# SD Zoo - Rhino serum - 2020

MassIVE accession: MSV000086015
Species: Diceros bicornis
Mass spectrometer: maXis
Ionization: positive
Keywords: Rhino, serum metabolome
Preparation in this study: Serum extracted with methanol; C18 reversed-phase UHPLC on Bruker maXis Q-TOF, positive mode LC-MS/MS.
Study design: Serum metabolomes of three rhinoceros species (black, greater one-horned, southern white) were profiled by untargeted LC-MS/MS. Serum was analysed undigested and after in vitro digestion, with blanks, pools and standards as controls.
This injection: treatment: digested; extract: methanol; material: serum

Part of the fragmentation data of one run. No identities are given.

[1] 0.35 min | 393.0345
#1 [293.0156,11]
#2 [275.0067,32]
#3 [256.9962,6]
#4 [232.9710,3]
#5 [211.0114,10]
#6 [194.0058,4]
#7 [193.0020,75]
#8 [175.9960,5]
#9 [174.9916,100]
#10 [157.9823,8]
#11 [156.9807,79]
#12 [138.9711,9]
#13 [128.9844,3]
#14 [110.9767,6]

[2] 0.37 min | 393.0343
#1 [293.0203,8]
#2 [275.0077,22]
#3 [256.9965,7]
#4 [251.0104,4]
#5 [235.0217,5]
#6 [232.9757,5]
#7 [231.0541,5]
#8 [211.0137,10]
#9 [195.0049,4]
#10 [193.0021,61]
#11 [175.9937,7]
#12 [174.9922,100]
#13 [156.9800,76]
#14 [138.9708,10]
#15 [128.9865,6]
#16 [110.9756,5]

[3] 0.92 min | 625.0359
#1 [623.0325,18]
#2 [622.0292,100]
#3 [558.0188,4]
#4 [540.0063,12]
#5 [477.9895,5]

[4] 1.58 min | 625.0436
#1 [623.0319,20]
#2 [622.0289,100]
#3 [558.0165,5]
#4 [540.0055,12]
#5 [477.9908,4]

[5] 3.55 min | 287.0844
#1 [287.0834,12]
#2 [240.1073,5]
#3 [167.0411,5]
#4 [166.0552,6]
#5 [165.0467,52]
#6 [164.0387,27]
#7 [163.0330,100]
#8 [139.0075,5]
#9 [136.0226,5]
#10 [131.0600,8]
#11 [131.0028,6]
#12 [124.0545,5]
#13 [123.0440,5]

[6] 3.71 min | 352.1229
#1 [188.0827,6]
#2 [171.0547,17]
#3 [165.0462,14]
#4 [163.0313,10]
#5 [146.0780,12]
#6 [146.0591,12]
#7 [145.0763,100]
#8 [128.0517,4]
#9 [118.0660,4]

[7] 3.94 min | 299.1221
#1 [283.1134,6]
#2 [282.1119,10]
#3 [281.1102,63]
#4 [167.0432,4]
#5 [166.0510,10]
#6 [165.0472,100]
#7 [164.0397,39]
#8 [163.0325,28]
#9 [132.0639,3]
#10 [117.0704,31]
#11 [115.0532,25]
#12 [91.0542,4]

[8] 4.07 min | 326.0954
#1 [309.0833,6]
#2 [308.0826,12]
#3 [281.0869,3]
#4 [280.0945,6]
#5 [205.0416,12]
#6 [181.0795,3]
#7 [177.0477,8]
#8 [167.0444,7]
#9 [166.0462,10]
#10 [165.0474,100]
#11 [164.0388,18]
#12 [163.0319,14]
#13 [162.0552,28]
#14 [146.0592,9]
#15 [134.0605,27]
#16 [133.0749,7]
#17 [132.0690,5]
#18 [123.0803,3]
#19 [106.0651,51]

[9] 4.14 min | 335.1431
#1 [335.1424,31]
#2 [317.1363,17]
#3 [167.0415,10]
#4 [166.0506,10]
#5 [165.0485,100]
#6 [164.0400,70]
#7 [109.1025,4]
#8 [108.0895,5]

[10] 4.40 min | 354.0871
#1 [354.0905,6]
#2 [308.0840,5]
#3 [294.0811,4]
#4 [293.0942,5]
#5 [292.0908,30]
#6 [291.0805,8]
#7 [290.0739,14]
#8 [277.0689,7]
#9 [276.0586,12]
#10 [259.1069,4]
#11 [258.0995,8]
#12 [257.1034,4]
#13 [234.1118,5]
#14 [233.1073,14]
#15 [189.0475,19]
#16 [166.0530,4]
#17 [165.0462,10]
#18 [165.0272,8]
#19 [164.0362,11]
#20 [163.0325,100]
#21 [145.0531,5]
#22 [136.0229,5]
#23 [119.0599,3]

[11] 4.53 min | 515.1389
#1 [298.0872,14]
#2 [297.0839,100]
#3 [280.0788,3]
#4 [279.0743,42]
#5 [277.0842,5]
#6 [220.0658,3]
#7 [219.0624,15]
#8 [176.0567,23]
#9 [176.0277,3]
#10 [175.0262,3]
#11 [158.0435,4]
#12 [140.0296,3]

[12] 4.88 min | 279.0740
#1 [279.0743,100]
#2 [277.0835,2]
#3 [265.0503,3]
#4 [264.0490,22]
#5 [259.0694,8]
#6 [239.0628,5]
#7 [210.0791,3]
#8 [192.0653,3]
#9 [183.9159,2]
#10 [159.0442,4]

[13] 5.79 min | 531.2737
#1 [263.1276,6]
#2 [135.0800,3]
#3 [133.0653,14]
#4 [120.0883,11]
#5 [119.0855,100]

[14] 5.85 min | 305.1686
#1 [305.1672,36]
#2 [167.0425,5]
#3 [166.0488,10]
#4 [165.0472,100]
#5 [164.0402,85]
#6 [163.0339,5]
#7 [132.0660,5]

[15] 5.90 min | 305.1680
#1 [305.1687,34]
#2 [167.0446,5]
#3 [166.0500,9]
#4 [165.0480,100]
#5 [164.0396,82]
#6 [163.0300,5]
#7 [107.0727,5]

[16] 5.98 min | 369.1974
#1 [369.1969,100]
#2 [314.1410,5]
#3 [313.1388,32]
#4 [257.0656,5]
#5 [237.1105,6]
#6 [191.1447,11]
#7 [179.0652,5]
#8 [164.0422,10]
#9 [163.0314,26]
#10 [139.1120,6]
#11 [123.0417,4]
#12 [107.0846,4]

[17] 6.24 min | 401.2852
#1 [401.2893,100]
#2 [283.2863,5]
#3 [264.2678,21]
#4 [191.0611,5]
#5 [189.1587,4]
#6 [165.0507,8]

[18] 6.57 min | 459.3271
#1 [459.3279,100]
#2 [457.2746,11]
#3 [431.1667,3]
#4 [417.2412,3]
#5 [237.1069,4]
#6 [193.1159,3]
#7 [176.9931,4]
#8 [137.0534,3]
#9 [123.0419,3]

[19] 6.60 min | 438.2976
#1 [438.2955,5]
#2 [421.2995,4]
#3 [420.2842,6]
#4 [385.3047,4]
#5 [364.2676,5]
#6 [285.2945,5]
#7 [284.2939,26]
#8 [275.1577,5]
#9 [267.2882,32]
#10 [266.2841,100]
#11 [237.1093,3]
#12 [205.0828,3]
#13 [163.0750,3]
#14 [145.0992,3]
#15 [137.0575,3]
#16 [131.0832,3]
#17 [121.0636,4]
#18 [95.0854,4]

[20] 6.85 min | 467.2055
#1 [467.2046,100]
#2 [465.2678,5]
#3 [385.2910,7]
#4 [357.0786,8]
#5 [356.0834,8]
#6 [355.0775,83]
#7 [351.2133,5]
#8 [313.0869,9]
#9 [312.0796,6]
#10 [311.0888,49]
#11 [310.3087,9]
#12 [295.1526,5]
#13 [293.3024,8]
#14 [292.2995,23]
#15 [242.9540,53]
#16 [237.1040,5]
#17 [224.9468,7]
#18 [216.9751,5]
#19 [209.0788,6]
#20 [200.9595,5]
#21 [198.9646,94]
#22 [175.0266,5]
#23 [123.0792,6]
#24 [97.0652,5]

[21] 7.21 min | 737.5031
#1 [737.5036,100]
#2 [415.1766,1]
#3 [385.1812,1]
#4 [345.2342,2]
#5 [237.1089,1]
#6 [209.0772,1]
#7 [179.0726,1]
#8 [123.0404,1]

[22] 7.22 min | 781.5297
#1 [781.5306,100]
#2 [779.4741,5]
#3 [385.1839,8]
#4 [193.0887,5]
#5 [137.0605,6]

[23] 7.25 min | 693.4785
#1 [693.4765,100]
#2 [329.1621,2]
#3 [123.0437,2]

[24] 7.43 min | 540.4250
#1 [540.4267,28]
#2 [367.3425,5]
#3 [366.3389,8]
#4 [342.3219,4]
#5 [341.3255,17]
#6 [340.3212,100]
#7 [340.2787,5]
#8 [300.2920,4]
#9 [295.1164,4]
#10 [284.2715,4]
#11 [283.2652,30]
#12 [237.1110,6]
#13 [207.0940,4]
#14 [181.0801,4]
#15 [179.0675,5]
#16 [123.1177,26]
#17 [123.0792,6]
#18 [102.0923,5]

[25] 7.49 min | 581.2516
#1 [581.2507,100]
#2 [579.3834,18]
#3 [578.2545,4]
#4 [345.2434,3]
#5 [325.1626,5]
#6 [295.1497,4]
#7 [237.1145,4]
#8 [223.0933,6]
#9 [193.0123,3]
#10 [97.0660,4]

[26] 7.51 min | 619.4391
#1 [619.4390,57]
#2 [581.2519,7]
#3 [559.0210,3]
#4 [558.0188,33]
#5 [541.0120,9]
#6 [540.0052,100]
#7 [478.9839,3]
#8 [477.9895,44]
#9 [475.9948,22]
#10 [457.9854,5]
#11 [455.9894,18]
#12 [416.9607,5]
#13 [415.9716,14]
#14 [413.9751,9]
#15 [395.9662,6]
#16 [393.9688,17]
#17 [371.9632,3]
#18 [353.9520,6]
#19 [351.9604,5]
#20 [333.9533,4]
#21 [331.9562,9]
#22 [311.9497,7]
#23 [291.9380,5]
#24 [289.9418,8]
#25 [287.9495,4]
#26 [274.9301,4]
#27 [269.9374,4]
#28 [125.9908,4]

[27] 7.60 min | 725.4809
#1 [725.4808,100]
#2 [722.5334,7]
#3 [323.1591,5]
#4 [311.1470,5]
#5 [235.1281,6]
#6 [195.0983,8]
#7 [179.1054,6]
#8 [137.0582,6]
#9 [123.0412,9]

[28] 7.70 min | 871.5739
#1 [871.5757,100]
#2 [397.1843,5]
#3 [374.3002,5]
#4 [295.1517,10]

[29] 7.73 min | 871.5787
#1 [871.5743,100]
#2 [251.1294,4]
#3 [123.0437,4]

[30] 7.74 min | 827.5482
#1 [827.5517,100]
#2 [367.1647,5]
#3 [295.1583,4]
#4 [295.0446,4]
#5 [253.1003,5]
#6 [195.0962,5]
